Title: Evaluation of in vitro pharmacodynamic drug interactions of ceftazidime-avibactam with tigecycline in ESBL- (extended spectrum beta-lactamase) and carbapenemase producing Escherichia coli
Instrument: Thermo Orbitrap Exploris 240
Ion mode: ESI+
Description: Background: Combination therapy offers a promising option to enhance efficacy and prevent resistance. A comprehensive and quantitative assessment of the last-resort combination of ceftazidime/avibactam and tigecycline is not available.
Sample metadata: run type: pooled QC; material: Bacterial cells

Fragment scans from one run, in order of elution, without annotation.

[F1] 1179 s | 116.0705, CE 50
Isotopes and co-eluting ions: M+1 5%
70.065 = 100,
116.071 = 19

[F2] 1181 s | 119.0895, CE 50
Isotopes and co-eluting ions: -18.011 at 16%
44.757 = 57,
68.327 = 53,
73.084 = 74,
103.055 = 100

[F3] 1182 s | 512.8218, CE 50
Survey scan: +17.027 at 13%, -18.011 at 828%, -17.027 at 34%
81.361 = 32,
173.763 = 30,
228.417 = 100,
234.093 = 25,
250.471 = 25

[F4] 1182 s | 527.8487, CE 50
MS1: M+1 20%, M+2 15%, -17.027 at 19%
81.647 = 54,
95.129 = 61,
207.624 = 68,
228.404 = 100,
228.458 = 57,
413.765 = 59

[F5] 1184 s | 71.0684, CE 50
42.964 = 8,
71.068 = 100

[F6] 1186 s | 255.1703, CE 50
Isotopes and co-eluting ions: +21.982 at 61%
70.065 = 72,
86.097 = 100,
248.871 = 63,
255.173 = 71

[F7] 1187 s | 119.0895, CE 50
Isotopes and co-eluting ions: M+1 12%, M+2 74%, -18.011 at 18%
44.545 = 88,
46.482 = 81,
73.084 = 89,
94.551 = 100

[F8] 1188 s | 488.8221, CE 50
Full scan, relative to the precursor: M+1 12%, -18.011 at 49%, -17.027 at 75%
57.557 = 5,
75.803 = 5,
118.893 = 5,
228.417 = 100

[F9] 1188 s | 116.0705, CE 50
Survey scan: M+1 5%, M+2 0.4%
70.065 = 100,
116.071 = 21

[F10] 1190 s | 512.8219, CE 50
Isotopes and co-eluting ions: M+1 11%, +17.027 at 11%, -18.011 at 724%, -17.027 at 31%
112.912 = 85,
242.795 = 100,
309.244 = 89,
351.005 = 93

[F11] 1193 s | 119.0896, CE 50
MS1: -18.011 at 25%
41.594 = 74,
44.550 = 70,
58.174 = 97,
62.581 = 73,
73.084 = 100,
87.414 = 90,
103.055 = 79

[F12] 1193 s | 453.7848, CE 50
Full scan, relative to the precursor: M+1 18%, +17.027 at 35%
85.517 = 55,
125.974 = 48,
129.309 = 48,
208.602 = 45,
228.428 = 76,
246.808 = 64,
318.793 = 100

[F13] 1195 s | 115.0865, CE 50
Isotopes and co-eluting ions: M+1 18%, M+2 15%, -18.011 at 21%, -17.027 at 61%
56.907 = 4,
70.065 = 100,
82.895 = 4,
92.041 = 4,
115.087 = 7

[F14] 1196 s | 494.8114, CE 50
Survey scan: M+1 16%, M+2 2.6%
53.775 = 15,
57.221 = 13,
60.400 = 13,
61.133 = 14,
65.167 = 13,
86.767 = 12,
91.362 = 11,
92.162 = 13,
129.822 = 15,
185.022 = 14,
228.401 = 97,
228.434 = 100,
246.806 = 22

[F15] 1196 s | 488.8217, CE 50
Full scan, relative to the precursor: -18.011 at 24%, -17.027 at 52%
78.876 = 25,
85.136 = 24,
112.664 = 27,
166.025 = 25,
228.417 = 100,
312.580 = 25,
359.555 = 26,
436.699 = 26

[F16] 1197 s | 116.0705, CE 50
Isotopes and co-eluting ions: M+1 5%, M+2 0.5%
70.065 = 100,
116.071 = 21

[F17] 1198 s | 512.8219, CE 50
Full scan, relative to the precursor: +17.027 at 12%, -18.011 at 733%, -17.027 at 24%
197.811 = 6,
228.390 = 8,
228.417 = 100,
276.038 = 6,
393.012 = 7

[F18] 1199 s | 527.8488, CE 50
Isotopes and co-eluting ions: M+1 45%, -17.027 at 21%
68.795 = 25,
78.150 = 26,
96.590 = 23,
143.551 = 27,
223.991 = 27,
228.412 = 100
